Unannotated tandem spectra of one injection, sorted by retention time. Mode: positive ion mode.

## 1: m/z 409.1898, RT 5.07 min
[172.1159, 100]
[116.0535, 41]
[204.0872, 33]
[173.1188, 17]
[148.0214, 12]
[90.0489, 7]
[368.4422, 7]
[325.6745, 7]
[117.0605, 6]
[340.2837, 6]
[205.0847, 6]
[108.0887, 5]
[390.3820, 2]

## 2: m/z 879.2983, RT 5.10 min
[471.1071, 100]
[172.1154, 43]
[473.1054, 27]
[116.0538, 25]
[472.1101, 15]
[286.0359, 4]
[173.1190, 4]
[474.1129, 3]
[471.0254, 2]

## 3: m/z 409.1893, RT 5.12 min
[204.0891, 100]
[172.1176, 87]
[116.0533, 59]
[280.0373, 18]
[186.2193, 11]
[179.0695, 11]
[76.9537, 11]
[205.0816, 10]
[173.1177, 9]
[131.0024, 8]

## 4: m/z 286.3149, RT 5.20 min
[286.3124, 100]
[269.1587, 20]
[248.8991, 18]
[196.9720, 10]
[253.0305, 10]
[175.0617, 5]

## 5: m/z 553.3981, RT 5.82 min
[313.1808, 100]
[314.1866, 17]
[263.2047, 16]
[495.5748, 6]
[331.2026, 5]
[263.1742, 4]
[363.1753, 3]
[205.1900, 3]
[225.9832, 3]
[494.5025, 3]
[371.1592, 3]
[371.1057, 3]
[178.1183, 3]
[180.0128, 2]

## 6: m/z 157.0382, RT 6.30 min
[79.0215, 100]
[74.9348, 10]
[115.0829, 7]
[93.9546, 6]

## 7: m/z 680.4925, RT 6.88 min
[663.4543, 100]
[495.2696, 94]
[607.3949, 70]
[551.3309, 51]
[439.2056, 49]
[664.4583, 38]
[383.1411, 28]
[496.2723, 23]
[327.0767, 19]
[608.3896, 16]
[440.2074, 16]
[552.3356, 16]
[147.1190, 6]
[251.0432, 5]
[665.4633, 4]
[663.3693, 4]
[384.1462, 3]
[148.1183, 2]
[551.2535, 2]
[609.3826, 2]

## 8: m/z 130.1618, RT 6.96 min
[130.1586, 100]
[112.3732, 17]
[81.5920, 13]

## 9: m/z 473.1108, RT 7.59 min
[172.1163, 100]
[116.0535, 65]
[174.1107, 23]
[173.1197, 15]
[128.1425, 12]
[433.0182, 9]
[286.0422, 7]
[335.0027, 6]
[470.9950, 6]
[140.1412, 5]
[471.0851, 4]
[118.0487, 3]
[287.0302, 3]

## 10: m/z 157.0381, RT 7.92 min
[79.0223, 100]
[95.0090, 45]
[86.9932, 12]
[104.0148, 11]
[108.0090, 9]
[107.0025, 9]
[85.9981, 5]
[113.0201, 4]
[95.9996, 4]
[105.0052, 3]
[74.0657, 3]
[133.9613, 3]
[82.0096, 3]
[118.9439, 2]
[100.9310, 2]
[102.9899, 2]
[80.0227, 2]

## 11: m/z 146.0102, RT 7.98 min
[134.9211, 100]
[90.9511, 38]
[95.0093, 24]
[72.9381, 23]
[86.0031, 23]
[108.9566, 15]
[130.9407, 15]
[123.9939, 13]
[115.9752, 11]
[104.0150, 9]
[118.9263, 9]
[86.9937, 8]
[106.9798, 8]
[70.9576, 8]
[122.9968, 8]
[105.9570, 7]
[107.9514, 7]
[125.9499, 6]
[132.9279, 5]
[120.8448, 4]

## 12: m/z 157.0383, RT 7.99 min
[79.0219, 100]
[95.0096, 26]
[86.9948, 8]
[77.9886, 5]
[86.0060, 4]
[80.0244, 4]
[96.0008, 4]
[104.0131, 4]

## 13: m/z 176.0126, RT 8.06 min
[95.0094, 100]
[104.0153, 63]
[96.0006, 34]
[116.0058, 27]
[86.0061, 24]
[146.0067, 12]
[125.0116, 9]
[86.9952, 7]
[99.0069, 6]
[137.0046, 5]
[106.0131, 4]
[107.0038, 4]
[134.9600, 3]
[87.9957, 3]
[130.0126, 3]
[78.0384, 3]
[108.0115, 3]
[76.9975, 3]
[107.9882, 3]
[157.0090, 3]
[97.9938, 3]
[136.9590, 2]

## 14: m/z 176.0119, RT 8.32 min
[95.0100, 100]
[104.0151, 50]
[86.0047, 48]
[146.0083, 17]
[96.0102, 15]
[116.0066, 15]
[76.9994, 14]
[125.0101, 10]
[94.9319, 7]
[94.9849, 7]
[87.9297, 5]
[106.9992, 5]
[99.0006, 4]
[156.9791, 4]
[87.9975, 3]
[82.9506, 3]
[143.0887, 2]

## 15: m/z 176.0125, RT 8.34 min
[95.0089, 100]
[104.0139, 40]
[116.0049, 27]
[86.0040, 17]
[87.9945, 7]
[125.0113, 6]
[118.0013, 6]
[113.0195, 6]
[86.9935, 5]
[96.0027, 5]
[146.0096, 4]
[109.9918, 4]
[72.9912, 4]
[170.9995, 3]

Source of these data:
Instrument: Maxis II HD Bruker q-TOF
Run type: standard
Study: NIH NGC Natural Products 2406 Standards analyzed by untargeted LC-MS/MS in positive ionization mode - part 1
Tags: Natural Products, NIH, Standards, Spectral libraries, Pure compounds
Accession: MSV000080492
